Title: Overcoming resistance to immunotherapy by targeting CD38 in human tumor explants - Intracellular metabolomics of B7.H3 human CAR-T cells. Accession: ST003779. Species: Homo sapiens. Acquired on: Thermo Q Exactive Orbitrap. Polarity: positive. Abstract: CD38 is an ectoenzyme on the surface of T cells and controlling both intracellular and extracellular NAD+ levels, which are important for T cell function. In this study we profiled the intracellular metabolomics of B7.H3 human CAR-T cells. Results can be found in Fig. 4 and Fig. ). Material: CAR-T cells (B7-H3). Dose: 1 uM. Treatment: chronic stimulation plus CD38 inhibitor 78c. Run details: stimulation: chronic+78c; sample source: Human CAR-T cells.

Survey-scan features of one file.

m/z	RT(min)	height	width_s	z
230.114	10.04	1.2e7	20	-
134.045	10.04	7.8e6	9	1
139.055	10.04	5.7e6	9	-
321.093	10.10	1.7e7	12	1
428.037	10.10	3.0e6	13	1
166.065	10.25	2.4e6	20	-
120.066	10.27	9.1e6	23	1
188.053	10.27	3.0e6	12	1
166.071	10.29	3.2e8	22	1
270.045	10.29	2.6e6	20	-
248.124	10.31	1.0e7	20	1
230.066	10.41	1.5e7	12	1
260.077	10.52	5.0e6	14	1
155.082	10.56	5.0e6	24	1
241.031	10.56	3.6e6	10	1
249.045	10.58	1.8e7	12	-
275.087	10.64	3.9e6	21	1
314.108	10.68	3.0e6	11	1
207.061	10.73	2.6e6	12	1
172.024	10.75	6.3e6	11	1
143.045	10.75	2.9e6	11	1
128.034	10.77	7.6e6	12	1
347.072	10.91	3.0e6	13	1
508.004	10.97	9.2e6	14	1
230.114	10.97	5.7e6	21	-
337.172	11.05	1.1e7	12	1
132.102	11.16	1.1e7	13	-
136.062	11.24	3.3e6	32	1
184.108	11.32	8.7e6	49	1
132.102	11.40	1.0e7	12	-
236.124	11.48	3.2e6	15	1
166.071	11.53	6.9e6	43	-
710.079	11.63	2.9e6	41	1
177.087	11.65	2.0e7	20	1
145.061	11.65	2.4e6	20	1
132.102	11.71	9.5e6	13	-
709.935	11.71	2.9e6	42	1
132.102	11.79	1.0e7	15	-
171.113	11.79	3.9e6	28	-
347.072	11.92	4.9e6	9	1
307.077	11.94	6.6e6	9	1
619.167	11.94	3.4e6	13	1
132.102	12.16	9.1e6	9	-
132.102	12.36	1.1e7	9	-
171.113	12.38	4.3e6	14	-
132.102	12.46	1.0e7	36	-
230.114	12.48	2.5e6	24	-
116.071	12.55	2.8e6	17	1
133.097	12.55	2.4e6	17	1
171.113	12.63	4.2e6	21	-
161.129	12.81	2.7e6	19	1
171.113	12.89	3.9e6	292	-
101.071	13.29	2.0e7	8	-
178.091	13.29	2.4e6	23	-
177.087	13.35	3.5e7	23	-
145.061	13.35	3.9e6	23	-
101.071	13.53	3.8e7	24	1
114.092	13.53	2.4e6	25	-
100.087	13.56	3.1e6	8	-
155.127	13.60	2.8e7	18	1
137.104	13.60	1.4e7	18	-
147.113	13.60	4.2e6	17	1
130.087	13.60	2.3e6	9	1
132.102	13.72	9.8e6	36	-
114.092	13.80	2.3e6	21	-
83.061	14.00	2.5e6	93	-
100.087	14.06	9.6e6	39	-
175.119	14.08	1.2e8	22	1
185.127	14.16	1.6e8	21	-
184.124	14.16	7.6e6	21	-
132.102	14.97	8.5e6	26	-
132.102	15.53	9.2e6	86	-
124.087	16.24	2.4e6	5	1
176.103	16.50	2.5e6	26	1
124.087	16.75	6.2e6	5	1
186.222	16.89	1.3e7	109	1
132.102	16.89	8.2e6	8	-
130.159	16.89	4.5e6	438	1
124.087	16.89	3.8e6	5	1
163.072	16.95	2.5e6	24	1
132.102	17.07	7.7e6	31	-
124.087	17.11	1.0e7	5	1
83.061	17.25	4.0e6	5	1
124.087	17.25	3.3e6	6	1
165.087	17.56	8.8e7	25	1
128.949	17.80	3.2e6	11	-
130.958	17.81	3.6e6	9	-
636.793	17.87	5.9e6	15	-
738.812	17.87	3.4e6	17	1
782.776	17.87	2.9e6	16	1
128.954	17.89	5.7e8	25	1
234.918	17.89	1.7e8	22	1
274.910	17.89	1.5e8	21	1
168.946	17.89	6.2e7	23	-
318.900	17.89	2.2e7	21	1
402.883	17.89	1.7e7	19	-
424.865	17.89	1.6e7	19	-
208.939	17.89	1.3e7	23	1
252.928	17.89	1.0e7	23	1
486.865	17.89	8.9e6	19	1
508.847	17.89	8.9e6	17	1
570.848	17.89	8.3e6	17	1
296.918	17.89	8.1e6	24	1
358.893	17.89	7.8e6	18	1
464.883	17.89	6.8e6	19	1
592.829	17.89	6.8e6	17	1
530.830	17.89	6.4e6	18	-
654.830	17.89	6.0e6	17	1
676.811	17.89	5.4e6	17	1
632.848	17.89	5.4e6	18	1
548.866	17.89	5.3e6	18	1
526.884	17.89	5.0e6	18	-
716.830	17.89	4.3e6	18	1
698.793	17.89	4.3e6	15	1
420.867	17.89	3.8e6	17	1
800.812	17.89	3.6e6	18	-
884.795	17.89	2.4e6	17	-
340.882	17.91	8.3e7	21	1
380.875	17.91	5.1e7	18	1
446.847	17.91	3.3e7	18	1
486.839	17.91	1.8e7	17	1
552.812	17.91	1.5e7	16	1
314.903	17.91	7.4e6	21	-
614.811	17.91	5.2e6	17	1
658.775	17.91	5.0e6	14	1
212.936	17.91	3.5e6	22	-
354.895	17.91	2.5e6	18	-
398.885	17.91	2.5e6	16	-
592.803	17.93	5.1e6	17	-
822.795	17.93	3.2e6	16	1
720.776	17.93	2.7e6	17	-
906.777	17.93	2.3e6	16	1
128.959	17.95	4.8e6	22	-
128.959	17.97	4.2e6	5	-
128.949	18.04	3.3e6	9	-
250.892	18.24	3.1e6	18	1
290.884	18.24	2.3e6	21	-
144.928	18.30	1.3e7	11	1
165.087	18.37	7.6e6	34	-
118.086	18.37	5.3e6	62	1
160.902	18.37	3.2e6	14	1
146.165	18.37	2.7e6	120	-
171.113	18.66	2.5e6	68	-
165.087	19.00	3.1e6	36	-
132.102	19.22	5.0e6	50	-
171.113	19.42	2.7e6	19	-
124.087	19.59	3.7e6	5	-
118.086	19.75	4.8e6	53	-
171.113	19.75	3.0e6	23	1
212.095	19.81	1.6e7	104	1
132.102	19.81	7.7e6	42	1
172.133	19.81	2.4e6	110	-
124.087	19.97	4.5e6	5	-
